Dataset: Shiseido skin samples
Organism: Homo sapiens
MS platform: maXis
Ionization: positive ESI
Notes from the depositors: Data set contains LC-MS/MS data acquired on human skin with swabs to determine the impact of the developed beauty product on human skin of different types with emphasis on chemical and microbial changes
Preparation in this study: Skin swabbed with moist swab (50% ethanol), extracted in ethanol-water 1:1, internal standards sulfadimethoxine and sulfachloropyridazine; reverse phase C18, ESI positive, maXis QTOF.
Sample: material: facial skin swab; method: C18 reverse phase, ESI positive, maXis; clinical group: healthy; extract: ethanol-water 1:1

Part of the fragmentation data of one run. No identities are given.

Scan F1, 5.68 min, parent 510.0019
507.500 <100>, 498.492 <53>, 508.009 <37>, 510.000 <26>, 190.092 <21>, 433.840 <19>, 209.125 <17>, 215.971 <15>, 339.943 <15>, 463.804 <15>, 250.908 <14>, 390.188 <14>, 441.764 <14>, 447.332 <13>

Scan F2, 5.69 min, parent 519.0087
507.498 <100>, 498.493 <31>, 510.009 <22>, 516.510 <20>, 184.080 <19>, 462.231 <16>, 517.389 <16>, 461.257 <15>, 395.982 <12>, 251.151 <12>, 395.487 <11>, 212.911 <11>, 443.483 <11>, 362.877 <11>

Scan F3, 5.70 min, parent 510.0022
507.499 <100>, 498.494 <71>, 507.997 <23>, 498.996 <14>, 508.034 <11>, 95.012 <10>, 232.930 <10>, 478.486 <8>, 442.981 <8>, 435.239 <8>, 457.865 <8>, 171.011 <7>, 469.868 <7>, 250.002 <7>

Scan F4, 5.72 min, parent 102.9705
84.960 <100>, 88.024 <29>, 102.970 <29>, 79.019 <24>

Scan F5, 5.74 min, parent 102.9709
84.960 <100>, 94.993 <24>, 90.527 <19>, 86.525 <13>

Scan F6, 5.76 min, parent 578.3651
578.361 <100>, 449.274 <19>, 575.357 <19>, 368.871 <19>, 369.115 <17>, 549.414 <17>, 503.772 <17>, 509.477 <17>, 294.827 <16>, 464.862 <16>, 261.140 <16>, 103.078 <15>, 223.129 <15>, 263.189 <15>

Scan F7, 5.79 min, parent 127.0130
84.959 <100>, 102.971 <35>, 120.984 <18>

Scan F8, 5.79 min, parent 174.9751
174.979 <100>, 162.100 <14>, 166.954 <9>, 156.976 <8>

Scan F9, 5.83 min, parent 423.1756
423.172 <100>, 405.159 <58>, 369.140 <29>, 351.139 <21>, 421.337 <15>, 407.159 <11>, 406.158 <10>, 277.004 <10>, 270.242 <8>, 296.298 <7>, 420.055 <6>, 222.965 <6>, 387.156 <5>, 392.694 <5>

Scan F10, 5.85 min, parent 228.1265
222.027 <100>, 204.018 <49>, 186.008 <36>, 140.002 <27>, 167.995 <19>, 158.011 <18>, 211.209 <15>, 205.019 <11>, 217.118 <10>, 176.028 <10>, 109.103 <9>, 158.038 <7>, 208.115 <7>, 111.114 <6>

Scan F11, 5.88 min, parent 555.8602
358.259 <100>, 148.060 <54>, 130.050 <53>, 352.215 <49>, 370.226 <39>, 359.262 <34>, 334.204 <29>, 414.221 <17>, 396.205 <17>, 102.056 <15>, 328.215 <15>, 371.232 <12>, 211.207 <11>, 350.203 <10>

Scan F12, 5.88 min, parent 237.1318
222.029 <100>, 204.017 <58>, 168.001 <33>, 186.007 <31>, 158.015 <20>, 95.085 <18>, 211.207 <18>, 176.023 <16>, 196.063 <9>, 226.133 <9>, 223.029 <9>, 96.081 <8>, 207.055 <8>, 79.054 <8>

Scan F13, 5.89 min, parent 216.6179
204.019 <100>, 140.001 <84>, 158.013 <74>, 176.018 <37>, 109.103 <28>, 123.122 <27>, 124.015 <26>, 215.089 <26>, 211.206 <26>, 121.992 <25>, 194.036 <23>, 186.012 <21>, 197.987 <21>, 159.017 <19>

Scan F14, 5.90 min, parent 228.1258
204.018 <100>, 222.027 <58>, 211.205 <48>, 139.998 <45>, 188.975 <35>, 217.118 <34>, 99.118 <32>, 176.022 <30>, 191.942 <30>, 204.949 <30>, 223.037 <28>, 216.952 <23>, 137.132 <22>, 158.017 <20>

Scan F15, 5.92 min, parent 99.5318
97.031 <100>, 79.017 <95>, 83.000 <72>, 81.960 <24>, 75.009 <6>

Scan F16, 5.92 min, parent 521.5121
507.504 <100>, 498.488 <63>, 498.990 <38>, 519.323 <30>, 433.945 <29>, 247.931 <28>, 509.499 <27>, 95.011 <24>, 508.000 <20>, 451.251 <18>, 506.825 <18>, 461.779 <16>, 133.086 <16>, 272.928 <15>

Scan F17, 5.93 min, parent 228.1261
186.921 <100>, 209.117 <100>, 191.943 <93>, 84.960 <87>, 162.937 <86>, 203.018 <78>, 210.162 <55>, 222.024 <52>, 202.952 <21>

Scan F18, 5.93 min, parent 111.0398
88.024 <100>, 97.028 <26>, 83.045 <26>, 102.989 <23>, 88.005 <20>, 93.085 <4>

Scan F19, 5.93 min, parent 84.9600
84.962 <100>

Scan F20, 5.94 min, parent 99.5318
88.023 <100>, 97.026 <38>, 79.018 <28>, 81.004 <26>, 81.011 <25>

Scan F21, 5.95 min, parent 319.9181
241.939 <100>, 196.917 <92>, 230.945 <51>, 231.885 <44>, 278.924 <44>, 232.932 <44>, 108.074 <43>, 301.259 <42>, 309.034 <40>, 289.182 <36>, 273.125 <33>, 283.904 <27>, 160.974 <26>, 284.272 <25>

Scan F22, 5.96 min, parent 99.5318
88.024 <100>, 97.030 <46>, 82.020 <15>, 89.020 <14>, 80.994 <9>

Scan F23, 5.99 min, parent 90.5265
79.019 <100>, 88.026 <35>, 85.239 <16>, 79.246 <11>, 79.077 <7>

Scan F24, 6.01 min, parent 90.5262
88.023 <100>, 79.019 <26>, 87.006 <16>, 81.313 <3>

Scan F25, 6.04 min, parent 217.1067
217.106 <100>, 204.134 <26>, 190.043 <20>, 213.079 <20>, 215.084 <20>, 160.987 <19>, 200.948 <18>, 198.963 <13>, 215.025 <12>, 160.840 <9>, 174.970 <6>, 160.880 <5>

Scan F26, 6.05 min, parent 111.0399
88.023 <100>, 79.016 <80>, 97.030 <49>, 74.979 <44>, 87.005 <36>, 84.959 <28>

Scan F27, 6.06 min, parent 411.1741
411.174 <100>, 331.215 <39>, 225.148 <21>, 349.226 <14>, 393.156 <11>, 261.169 <10>, 287.193 <10>, 277.172 <10>, 332.216 <10>, 313.206 <9>, 346.170 <8>, 368.180 <8>, 305.203 <7>, 279.178 <7>

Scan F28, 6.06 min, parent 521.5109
507.505 <100>, 498.485 <72>, 508.002 <27>, 499.014 <23>, 302.964 <20>, 511.010 <20>, 359.879 <20>, 319.932 <19>, 349.898 <19>, 342.271 <18>, 184.069 <18>, 265.887 <18>, 498.923 <18>, 365.123 <17>

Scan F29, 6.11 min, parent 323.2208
323.222 <100>, 85.103 <12>, 226.892 <11>, 306.942 <9>, 251.941 <9>, 250.941 <9>, 219.071 <7>, 201.086 <7>, 310.923 <6>, 321.122 <6>, 248.941 <5>, 305.205 <5>

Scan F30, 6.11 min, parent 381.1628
381.160 <100>, 301.209 <55>, 361.211 <29>, 284.195 <28>, 281.891 <28>, 261.183 <27>, 352.062 <24>, 302.209 <23>, 145.102 <20>, 363.160 <20>, 164.064 <19>, 348.026 <18>, 194.951 <18>, 332.912 <16>

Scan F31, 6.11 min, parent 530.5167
507.497 <100>, 498.487 <28>, 476.140 <25>, 508.496 <22>, 512.874 <22>, 379.243 <20>, 293.861 <20>, 143.115 <18>, 271.927 <17>, 474.325 <16>, 117.091 <15>, 326.200 <15>, 454.277 <15>, 424.481 <15>

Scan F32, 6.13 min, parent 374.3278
240.232 <100>, 374.324 <34>, 241.234 <26>, 304.163 <10>, 310.853 <9>, 363.087 <9>, 334.890 <9>, 372.153 <8>, 372.200 <8>, 192.157 <8>, 298.106 <7>, 293.145 <7>, 356.333 <7>, 359.157 <7>

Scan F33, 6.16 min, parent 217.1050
217.103 <100>, 153.091 <19>, 183.939 <18>, 155.091 <14>, 213.766 <3>

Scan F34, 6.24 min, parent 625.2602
625.262 <100>, 445.278 <77>, 496.845 <54>, 263.111 <53>, 622.044 <53>, 623.394 <52>, 379.771 <49>, 446.274 <45>, 578.292 <44>, 279.279 <44>, 606.439 <41>, 376.007 <41>, 574.272 <40>, 99.045 <39>

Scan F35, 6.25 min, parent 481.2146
481.212 <100>, 261.177 <20>, 401.255 <19>, 419.271 <13>, 375.244 <12>, 225.150 <10>, 243.160 <9>, 277.167 <8>, 251.081 <7>, 357.227 <6>, 464.885 <6>, 462.212 <6>, 319.199 <5>, 331.219 <5>

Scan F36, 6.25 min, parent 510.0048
498.495 <100>, 507.501 <82>, 410.426 <25>, 320.882 <23>, 406.010 <21>, 249.928 <21>, 507.997 <19>, 353.204 <18>, 258.975 <18>, 507.968 <18>, 113.057 <18>, 498.991 <18>, 353.861 <18>, 498.549 <17>

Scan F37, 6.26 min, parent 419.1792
419.174 <100>, 365.154 <25>, 366.151 <21>, 159.122 <19>, 401.171 <18>, 257.035 <18>, 383.167 <17>, 158.068 <16>, 391.853 <16>, 319.210 <16>, 331.147 <14>, 414.865 <14>, 310.849 <14>, 189.085 <13>

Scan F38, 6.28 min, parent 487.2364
487.233 <100>, 485.309 <39>, 407.339 <32>, 485.208 <30>, 448.829 <27>, 293.216 <27>, 257.251 <25>, 458.843 <22>, 399.794 <21>, 411.854 <20>, 420.335 <20>, 255.208 <19>, 485.379 <19>, 133.082 <18>

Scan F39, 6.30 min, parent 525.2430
525.242 <100>, 445.282 <23>, 207.055 <15>, 419.265 <13>, 133.085 <9>, 243.166 <8>, 375.237 <7>, 504.027 <7>, 452.779 <7>, 237.141 <6>, 446.288 <6>, 470.802 <6>, 217.894 <5>, 253.212 <5>

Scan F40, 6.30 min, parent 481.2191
290.901 <100>, 99.084 <66>, 457.851 <63>, 259.155 <63>, 464.878 <54>, 217.047 <52>, 385.820 <52>, 396.963 <52>, 327.919 <50>, 333.189 <49>, 394.848 <48>, 422.860 <48>, 304.193 <46>, 363.253 <45>

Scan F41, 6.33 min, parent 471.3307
450.832 <100>, 113.059 <97>, 294.892 <95>, 269.778 <87>, 467.817 <80>, 454.680 <79>, 215.883 <73>, 385.155 <73>, 415.844 <71>, 452.160 <71>, 89.058 <70>, 362.063 <70>, 212.919 <68>, 233.062 <68>

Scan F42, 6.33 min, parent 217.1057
217.104 <100>, 182.134 <20>, 205.047 <18>, 191.940 <15>, 198.963 <14>, 205.198 <14>, 149.014 <10>, 106.865 <3>

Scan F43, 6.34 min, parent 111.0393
99.013 <100>, 91.027 <52>, 100.031 <49>, 91.861 <29>

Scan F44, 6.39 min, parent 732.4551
732.453 <100>, 729.939 <15>, 277.095 <10>, 371.854 <7>, 133.084 <6>, 729.452 <6>, 710.930 <6>, 599.268 <6>, 354.819 <6>, 293.138 <6>, 603.398 <5>, 622.013 <5>, 564.702 <5>, 712.427 <5>

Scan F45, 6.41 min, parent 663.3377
663.335 <100>, 133.086 <6>, 543.377 <5>, 544.386 <5>, 554.127 <3>, 500.811 <3>, 363.246 <2>, 311.297 <2>, 660.782 <2>, 626.750 <2>, 644.131 <2>, 526.811 <2>, 661.460 <2>, 478.833 <2>

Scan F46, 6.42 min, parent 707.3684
707.363 <100>, 587.420 <20>, 682.378 <6>, 311.874 <6>, 423.853 <6>, 564.878 <6>, 301.273 <6>, 380.245 <5>, 664.562 <5>, 482.009 <5>, 277.105 <5>, 568.252 <5>, 604.343 <5>, 293.898 <5>

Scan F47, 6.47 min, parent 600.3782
600.375 <100>, 597.366 <6>, 598.369 <6>, 597.888 <5>, 233.067 <4>, 133.086 <4>, 301.273 <4>, 389.382 <4>, 589.881 <3>, 530.034 <3>, 504.522 <3>, 365.148 <3>, 590.294 <3>, 247.098 <3>

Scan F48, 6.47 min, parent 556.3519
556.349 <100>, 553.848 <11>, 553.344 <9>, 133.087 <6>, 177.114 <5>, 316.729 <2>, 155.103 <2>, 277.094 <2>, 159.083 <2>, 199.122 <2>, 554.331 <1>, 534.666 <1>, 99.113 <1>, 553.572 <1>

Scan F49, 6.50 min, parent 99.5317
88.023 <100>, 97.029 <84>, 79.022 <17>, 83.103 <6>, 98.025 <3>

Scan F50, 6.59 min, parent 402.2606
402.258 <100>, 399.747 <55>, 386.878 <34>, 155.063 <32>, 239.056 <30>, 392.026 <30>, 285.062 <28>, 228.234 <26>, 363.193 <24>, 236.055 <24>, 353.863 <21>, 399.279 <20>, 326.150 <13>, 119.999 <6>

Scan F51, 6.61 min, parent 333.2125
333.209 <100>, 171.034 <12>, 311.198 <11>, 183.072 <10>, 304.774 <9>, 233.067 <9>, 243.162 <9>, 272.886 <9>, 321.121 <8>, 290.901 <7>, 289.683 <7>, 108.085 <7>, 323.071 <6>, 251.081 <6>

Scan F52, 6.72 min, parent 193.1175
174.974 <100>, 154.910 <21>, 156.962 <21>, 188.964 <20>, 176.966 <16>

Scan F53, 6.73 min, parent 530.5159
498.491 <100>, 507.499 <96>, 524.010 <87>, 519.287 <73>, 519.440 <70>, 472.907 <63>, 189.041 <62>, 282.855 <55>, 397.882 <54>, 368.888 <52>, 253.911 <52>, 508.509 <50>, 111.015 <48>, 134.068 <47>

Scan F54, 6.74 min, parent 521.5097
507.499 <100>, 498.486 <67>, 507.995 <55>, 519.006 <38>, 338.383 <28>, 321.927 <27>, 342.889 <25>, 376.379 <24>, 454.912 <23>, 500.502 <22>, 453.953 <21>, 507.544 <21>, 177.056 <21>, 451.488 <21>

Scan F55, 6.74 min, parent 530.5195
507.514 <100>, 498.489 <98>, 511.174 <51>, 514.853 <51>, 434.846 <39>, 369.247 <39>, 440.804 <38>, 361.708 <35>, 263.170 <35>, 421.517 <34>, 312.056 <34>, 432.971 <33>, 297.291 <32>, 189.043 <31>

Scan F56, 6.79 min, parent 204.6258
131.003 <100>, 167.021 <65>, 193.115 <63>, 149.010 <60>, 168.028 <42>, 123.120 <36>, 169.161 <36>, 122.106 <32>, 149.040 <30>, 136.117 <28>, 107.090 <27>, 202.090 <27>, 185.030 <26>, 202.118 <26>

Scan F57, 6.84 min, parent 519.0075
507.503 <100>, 498.486 <22>, 517.368 <22>, 256.876 <19>, 516.516 <18>, 516.998 <18>, 393.199 <17>, 451.501 <16>, 250.916 <16>, 508.008 <16>, 506.856 <16>, 299.903 <15>, 433.936 <15>, 339.946 <15>

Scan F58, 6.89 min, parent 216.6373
167.025 <100>, 133.102 <64>, 198.958 <63>, 215.127 <63>, 197.119 <58>, 113.120 <16>, 118.940 <16>

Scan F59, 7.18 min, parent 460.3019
460.297 <100>, 449.309 <15>, 268.258 <13>, 457.791 <13>, 458.298 <12>, 458.363 <8>, 322.972 <8>, 293.148 <8>, 129.052 <7>, 205.071 <7>, 413.016 <6>, 277.115 <6>, 125.119 <6>, 410.179 <6>

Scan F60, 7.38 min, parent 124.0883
124.088 <100>, 90.782 <2>
